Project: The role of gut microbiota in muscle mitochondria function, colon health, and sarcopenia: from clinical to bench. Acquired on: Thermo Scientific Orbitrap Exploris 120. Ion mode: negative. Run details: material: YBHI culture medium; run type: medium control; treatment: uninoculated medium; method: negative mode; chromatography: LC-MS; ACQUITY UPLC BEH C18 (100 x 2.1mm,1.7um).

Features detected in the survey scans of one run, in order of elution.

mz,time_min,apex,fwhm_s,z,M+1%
713.8,3.86,5.4e5,3,-,-
76.1,3.86,5.0e5,3,-,-
478.2,3.86,4.5e5,8,-,-
508.2,3.86,4.4e5,5,-,-
507.2,3.86,4.2e5,5,-,-
714.3,3.86,3.5e5,5,-,-
661.3,3.86,3.2e5,3,-,-
412.2,3.86,2.4e5,7,-,-
415.1,3.87,2.5e6,3,-,-
457.2,3.87,2.3e6,5,1,20
443.2,3.87,2.0e6,8,-,-
199.1,3.87,1.9e6,5,-,-
355.1,3.87,1.7e6,3,-,-
765.3,3.87,1.0e6,3,-,-
417.2,3.87,8.9e5,3,-,-
350.1,3.87,8.5e5,5,-,-
354.1,3.87,7.5e5,5,-,-
502.7,3.87,5.3e5,3,-,-
430.2,3.87,5.0e5,15,-,-
625.3,3.87,4.7e5,3,-,-
435.1,3.87,4.0e5,5,-,-
633.1,3.87,3.4e5,3,-,-
464.2,3.87,3.1e5,15,-,-
295.1,3.87,3.0e5,7,-,-
318.1,3.88,1.7e6,5,-,-
229.0,3.88,1.5e6,3,-,-
587.3,3.88,1.2e6,6,-,-
383.7,3.88,1.1e6,4,-,-
792.3,3.88,8.0e5,4,1,66
797.3,3.88,7.4e5,3,1,40
185.1,3.88,6.5e5,3,-,-
768.3,3.88,6.1e5,4,-,-
395.7,3.88,6.1e5,4,-,-
825.4,3.88,6.0e5,3,-,-
293.1,3.88,5.6e5,5,-,-
347.7,3.88,4.1e5,5,-,-
396.1,3.88,3.5e5,5,-,-
192.0,3.88,3.4e5,8,-,-
581.2,3.88,1.8e5,4,-,-
170.1,3.88,1.4e5,3,-,-
231.1,3.90,3.1e6,5,-,-
384.1,3.90,2.8e6,3,-,-
559.2,3.90,2.1e6,3,-,-
620.2,3.90,2.0e6,3,1,31
743.3,3.90,1.3e6,4,-,-
389.1,3.90,1.2e6,8,-,-
290.1,3.90,1.2e6,3,-,-
71.0,3.90,1.1e6,5,-,-
255.2,3.90,7.0e5,13,-,-
287.1,3.90,5.7e5,3,-,-
439.1,3.90,4.6e5,4,-,-
696.3,3.90,3.9e5,3,-,-
838.3,3.90,3.9e5,3,-,-
573.2,3.90,3.5e5,3,-,-
237.0,3.90,3.4e5,6,-,-
265.6,3.90,3.2e5,3,-,-
309.0,3.90,2.5e5,6,-,-
761.4,3.90,1.4e5,5,-,-
460.2,3.91,1.9e6,3,-,-
628.3,3.91,1.3e6,11,-,-
224.1,3.91,1.2e6,3,-,-
408.1,3.91,1.1e6,3,-,-
483.1,3.91,9.1e5,3,-,-
157.1,3.91,9.0e5,3,-,-
279.6,3.91,7.6e5,3,-,-
570.2,3.91,7.1e5,3,1,40
735.8,3.91,6.4e5,3,1,34
865.4,3.91,5.1e5,3,-,-
655.3,3.91,4.7e5,3,-,-
749.3,3.91,3.2e5,5,-,-
348.1,3.91,2.9e5,8,-,-
86.0,3.91,2.6e5,5,-,-
694.3,3.91,2.4e5,4,-,-
748.3,3.91,2.2e5,3,-,-
369.0,3.91,2.2e5,3,-,-
639.2,3.91,2.1e5,11,-,-
299.1,3.91,2.0e5,4,-,-
591.2,3.91,1.5e5,3,-,-
663.3,3.92,2.5e6,3,1,25
407.2,3.92,2.3e6,3,-,-
663.8,3.92,1.9e6,3,1,30
373.2,3.92,1.8e6,8,-,-
101.0,3.92,1.4e6,5,-,-
336.0,3.92,9.3e5,3,-,-
688.2,3.92,5.9e5,2,-,-
968.0,3.92,5.6e5,4,1,31
967.5,3.92,4.7e5,5,1,97
465.2,3.92,4.2e5,3,-,-
736.3,3.92,3.9e5,4,-,-
300.1,3.92,2.7e5,5,-,-
646.3,3.93,2.6e6,3,1,27
866.4,3.93,1.8e6,3,1,47
433.2,3.93,1.8e6,3,-,-
304.5,3.93,1.6e6,3,-,-
452.2,3.93,1.6e6,3,1,15
382.1,3.93,1.5e6,3,1,24
322.6,3.93,1.4e6,3,-,-
363.2,3.93,1.4e6,3,1,30
249.1,3.93,1.2e6,3,-,-
727.3,3.93,9.4e5,3,1,43
610.0,3.93,8.6e5,3,-,-
452.7,3.93,8.6e5,3,-,-
729.3,3.93,6.0e5,3,-,-
905.4,3.93,5.9e5,3,1,42
728.8,3.93,5.5e5,3,-,-
363.7,3.93,5.4e5,3,-,-
574.2,3.93,4.9e5,11,1,60
516.2,3.93,4.2e5,7,-,-
450.1,3.93,3.7e5,3,-,-
359.7,3.93,3.6e5,3,-,-
291.6,3.93,3.4e5,3,-,-
394.1,3.93,3.3e5,8,-,-
353.1,3.93,2.3e5,5,-,-
369.7,3.93,1.4e5,3,-,-
720.3,3.94,2.9e6,3,1,28
720.8,3.94,2.2e6,4,-,-
344.1,3.94,1.1e6,3,-,-
469.1,3.94,8.7e5,3,-,-
317.1,3.94,8.3e5,3,-,-
276.1,3.94,7.7e5,5,-,-
296.6,3.94,5.8e5,2,-,-
301.1,3.94,5.6e5,3,-,-
343.7,3.94,5.5e5,5,-,-
173.1,3.94,4.8e5,5,-,-
558.2,3.94,4.2e5,9,-,-
479.9,3.94,3.5e5,4,-,-
469.2,3.94,3.4e5,2,-,-
480.2,3.94,3.2e5,5,-,-
482.2,3.94,2.7e5,4,-,-
422.2,3.94,2.1e5,3,-,-
760.4,3.94,1.7e5,4,-,-
741.4,3.94,1.5e5,3,-,-
535.2,3.94,1.4e5,3,-,-
431.1,3.95,1.3e6,11,-,-
602.2,3.95,6.7e5,3,1,35
188.0,3.95,5.3e5,3,-,-
515.2,3.95,3.7e5,5,-,-
178.1,3.95,3.3e5,4,-,-
642.3,3.95,2.6e5,3,-,-
461.7,3.95,2.4e5,6,-,-
340.1,3.95,1.8e5,3,-,-
913.5,3.95,1.7e5,3,-,-
271.0,3.95,1.7e5,9,-,-
338.1,3.95,1.6e5,3,-,-
223.0,3.96,1.8e6,3,-,-
324.5,3.96,1.7e6,4,-,-
385.1,3.96,1.2e6,3,-,-
189.1,3.96,9.4e5,3,-,-
1134.7,3.96,9.0e5,3,1,59
438.6,3.96,7.5e5,3,-,-
420.2,3.96,6.3e5,6,-,-
587.3,3.96,5.8e5,3,-,-
325.0,3.96,3.7e5,5,-,-
513.2,3.96,3.1e5,5,-,-
487.7,3.96,2.8e5,4,-,-
314.6,3.96,2.5e5,3,-,-
494.7,3.96,2.5e5,4,-,-
841.4,3.96,1.7e5,7,-,-
473.2,3.97,2.6e6,9,-,-
523.2,3.97,2.3e6,3,-,-
611.2,3.97,1.8e6,3,1,23
315.1,3.97,6.8e5,4,-,-
702.3,3.97,6.6e5,3,1,25
350.7,3.97,4.2e5,3,-,-
546.2,3.97,3.6e5,11,-,-
310.1,3.97,3.5e5,3,-,-
289.1,3.97,3.2e5,3,-,-
200.1,3.97,2.5e5,4,-,-
351.1,3.97,1.6e5,5,-,-
707.3,3.97,1.5e5,5,-,-
688.3,3.98,2.3e6,5,1,37
293.6,3.98,1.7e6,3,-,-
372.1,3.98,1.3e6,3,-,-
503.2,3.98,1.2e6,3,-,-
530.2,3.98,1.0e6,7,-,-
283.1,3.98,9.2e5,4,-,-
185.1,3.98,7.7e5,3,-,-
427.2,3.98,6.0e5,3,-,-
329.1,3.98,5.9e5,3,-,-
521.2,3.98,5.5e5,5,-,-
297.1,3.98,5.3e5,3,-,-
627.3,3.98,5.0e5,3,-,-
584.2,3.98,5.0e5,6,-,-
366.1,3.98,4.8e5,5,-,-
658.3,3.98,4.7e5,3,-,-
733.3,3.98,4.6e5,5,1,39
294.1,3.98,3.9e5,3,-,-
738.3,3.98,2.8e5,5,-,-
712.3,3.98,2.6e5,4,-,-
633.3,3.98,2.3e5,3,-,-
908.4,3.98,2.3e5,5,1,47
427.7,3.98,2.2e5,6,-,-
368.6,3.98,2.0e5,4,-,-
441.7,3.98,1.9e5,6,-,-
264.1,3.98,1.9e5,4,-,-
313.1,3.98,1.8e5,3,-,-
366.6,3.98,1.7e5,3,-,-
121.0,3.98,1.6e5,5,-,-
629.3,4.00,1.6e6,3,1,33
193.0,4.00,1.4e6,9,-,-
296.0,4.00,8.0e5,4,-,-
609.3,4.00,7.5e5,5,-,-
620.2,4.00,4.2e5,4,-,-
352.1,4.00,4.1e5,4,-,-
650.1,4.00,3.2e5,3,-,-
131.1,4.00,3.0e5,9,-,-
682.8,4.00,3.0e5,3,-,-
699.3,4.00,2.6e5,13,-,-
549.3,4.00,2.5e5,4,-,-
557.7,4.00,2.4e5,3,-,-
447.1,4.00,2.2e5,3,-,-
458.2,4.00,1.9e5,5,-,-
770.8,4.00,1.4e5,5,-,-
704.3,4.01,3.0e6,3,1,36
351.7,4.01,2.0e6,3,-,-
327.1,4.01,8.1e5,4,1,18
331.2,4.01,7.8e5,8,-,-
272.1,4.01,7.4e5,4,-,-
766.3,4.01,7.4e5,5,1,38
255.2,4.01,5.1e5,9,-,-
270.1,4.01,4.9e5,3,-,-
674.3,4.01,4.9e5,3,1,32
243.6,4.01,4.7e5,3,-,-
755.4,4.01,4.0e5,4,1,34
406.2,4.01,4.0e5,4,-,-
336.6,4.01,3.8e5,4,-,-
269.1,4.01,3.8e5,3,-,-
605.2,4.01,3.6e5,3,-,-
283.3,4.01,3.1e5,11,-,-
309.6,4.01,2.7e5,3,-,-
440.2,4.01,2.0e5,5,-,-
211.0,4.01,1.7e5,7,-,-
495.7,4.01,1.7e5,3,-,-
774.3,4.01,1.5e5,5,-,-
426.7,4.02,1.7e6,3,-,-
854.4,4.02,1.2e6,3,1,45
459.2,4.02,1.0e6,7,-,-
663.2,4.02,9.6e5,3,1,34
345.1,4.02,8.1e5,4,-,-
766.8,4.02,5.3e5,4,-,-
395.2,4.02,4.9e5,4,-,-
258.0,4.02,3.9e5,3,-,-
645.3,4.02,3.2e5,4,-,-
667.8,4.02,2.9e5,4,-,-
673.3,4.02,2.1e5,3,-,-
649.3,4.02,2.0e5,5,-,-
613.3,4.03,1.4e6,4,1,42
308.1,4.03,1.2e6,4,-,-
517.2,4.03,7.7e5,5,-,-
610.2,4.03,5.8e5,4,-,-
485.2,4.03,5.5e5,6,1,48
667.3,4.03,3.8e5,5,1,42
361.7,4.03,3.5e5,2,-,-
550.2,4.03,3.1e5,3,-,-
721.8,4.03,2.7e5,7,-,-
617.3,4.03,2.5e5,5,-,-
618.2,4.03,2.3e5,3,-,-
661.3,4.03,2.0e5,3,-,-
681.3,4.03,1.9e5,4,-,-
716.3,4.03,1.8e5,7,-,-
394.7,4.03,1.7e5,3,-,-
789.4,4.03,1.7e5,7,-,-
244.1,4.04,2.6e6,4,-,-
557.2,4.04,2.3e6,3,1,21
357.1,4.04,7.9e5,3,-,-
202.0,4.04,7.2e5,3,-,-
315.1,4.04,6.5e5,3,-,-
602.2,4.04,5.2e5,3,-,-
471.2,4.04,4.9e5,5,-,-
314.0,4.04,4.7e5,5,-,-
356.1,4.04,3.3e5,5,-,-
273.1,4.04,3.2e5,5,-,-
606.3,4.04,3.1e5,4,-,-
542.2,4.04,2.9e5,5,-,-
585.3,4.04,2.8e5,3,-,-
455.0,4.04,2.4e5,3,-,-
724.3,4.04,2.3e5,5,-,-
627.3,4.04,2.0e5,4,-,-
744.3,4.04,1.4e5,3,-,-
574.8,4.05,2.2e6,4,-,-
607.2,4.05,1.1e6,3,1,25
583.2,4.05,1.0e6,5,-,-
580.8,4.05,1.0e6,5,-,-
229.1,4.05,9.6e5,3,1,27
242.1,4.05,8.6e5,5,-,-
359.2,4.05,7.4e5,3,-,-
303.1,4.05,6.9e5,4,-,-
1149.6,4.05,6.5e5,4,1,64
171.0,4.05,5.1e5,5,-,-
412.2,4.05,4.6e5,3,-,-
186.0,4.05,2.9e5,5,-,-
825.4,4.05,2.5e5,3,1,45
326.1,4.05,2.3e5,4,-,-
412.7,4.05,2.0e5,3,-,-
434.1,4.05,1.9e5,4,-,-
449.6,4.05,1.5e5,3,-,-
775.3,4.05,1.5e5,3,-,-
360.1,4.06,7.7e5,4,-,-
358.1,4.06,7.4e5,5,-,-
657.3,4.06,6.9e5,4,-,-
469.2,4.06,6.1e5,3,-,-
411.1,4.06,5.1e5,4,-,-
556.2,4.06,3.7e5,3,-,-
715.3,4.06,3.7e5,3,-,-
438.1,4.06,3.5e5,4,-,-
714.3,4.06,3.3e5,5,-,-
184.1,4.06,3.3e5,3,-,-
561.8,4.06,2.7e5,5,-,-
452.1,4.06,2.7e5,5,-,-
562.3,4.06,2.1e5,3,-,-
509.2,4.06,1.9e5,4,-,-
765.3,4.06,1.8e5,4,-,-
461.2,4.07,2.3e6,3,-,-
470.2,4.07,9.6e5,3,-,-
698.3,4.07,7.8e5,3,-,-
685.3,4.07,6.1e5,4,1,59
470.7,4.07,4.9e5,3,-,-
284.1,4.07,4.7e5,3,-,-
731.3,4.07,4.5e5,3,-,-
344.1,4.07,4.1e5,3,-,-
442.2,4.07,3.4e5,3,-,-
379.1,4.07,3.2e5,3,-,-
941.5,4.07,2.9e5,3,-,-
145.1,4.07,2.7e5,3,-,-
289.1,4.07,2.7e5,3,-,-
411.2,4.07,2.6e5,4,-,-
330.1,4.07,1.9e5,4,-,-
595.8,4.07,1.5e5,4,-,-
413.7,4.07,1.5e5,5,-,-
449.2,4.07,1.4e5,5,-,-
445.2,4.08,1.2e6,7,-,-
246.1,4.08,1.1e6,2,-,-
609.3,4.08,1.0e6,3,-,-
490.2,4.08,7.6e5,3,-,-
609.8,4.08,7.2e5,3,-,-
502.2,4.08,6.5e5,3,-,-
277.0,4.08,6.4e5,3,-,-
538.2,4.08,5.7e5,3,-,-
188.0,4.08,5.3e5,3,-,-
711.4,4.08,5.1e5,3,1,33
392.1,4.08,4.8e5,3,-,-
365.2,4.08,4.7e5,3,-,-
586.2,4.08,3.5e5,5,-,-
294.1,4.08,3.3e5,11,-,-
313.1,4.08,3.1e5,4,-,-
538.7,4.08,2.7e5,3,-,-
633.2,4.08,2.7e5,3,-,-
670.3,4.08,2.1e5,3,-,-
749.3,4.08,2.0e5,4,1,33
454.1,4.08,1.8e5,7,-,-
251.1,4.08,1.4e5,3,-,-
630.3,4.10,3.1e6,3,1,35
332.1,4.10,2.5e6,3,-,-
415.1,4.10,2.0e6,3,-,-
439.1,4.10,1.4e6,3,1,19
314.6,4.10,1.4e6,3,-,-
317.1,4.10,1.4e6,4,-,-
651.3,4.10,1.2e6,3,1,34
357.2,4.10,4.7e5,3,-,-
602.3,4.10,3.4e5,3,-,-
601.8,4.10,3.3e5,3,-,-
543.2,4.10,2.8e5,5,-,-
420.7,4.10,2.7e5,3,-,-
216.1,4.10,2.5e5,5,-,-
421.1,4.10,2.2e5,5,-,-
558.7,4.10,1.7e5,3,-,-
495.2,4.10,1.5e5,7,-,-
212.0,4.10,1.4e5,7,-,-
99.0,4.11,2.1e6,3,-,-
463.2,4.11,2.1e6,3,1,17
120.0,4.11,1.6e6,5,-,-
573.3,4.11,1.5e6,3,-,-
462.2,4.11,1.4e6,3,-,-
174.9,4.11,1.3e6,3,-,-
644.3,4.11,1.1e6,3,1,40
256.1,4.11,9.3e5,3,-,-
288.0,4.11,5.9e5,3,-,-
216.9,4.11,5.2e5,3,-,-
527.1,4.11,4.7e5,3,-,-
286.1,4.11,4.0e5,4,-,-
152.0,4.11,3.4e5,5,-,-
494.7,4.11,3.3e5,3,-,-
561.1,4.11,3.2e5,3,-,-
252.9,4.11,3.1e5,3,-,-
535.2,4.11,2.4e5,2,-,-
671.3,4.11,2.1e5,4,-,-
742.3,4.11,1.8e5,3,-,-
348.7,4.11,1.8e5,3,-,-
410.1,4.11,1.8e5,5,-,-
324.0,4.12,9.9e5,3,-,-
259.0,4.12,7.6e5,7,-,-
358.2,4.12,6.1e5,3,-,-
444.2,4.12,5.7e5,2,-,-
615.3,4.12,3.6e5,5,-,-
649.1,4.12,3.2e5,2,-,-
324.5,4.12,2.3e5,3,-,-
648.3,4.12,1.9e5,5,-,-
309.0,4.12,1.9e5,3,-,-
137.0,4.12,1.7e5,3,-,-
483.7,4.12,1.5e5,3,-,-
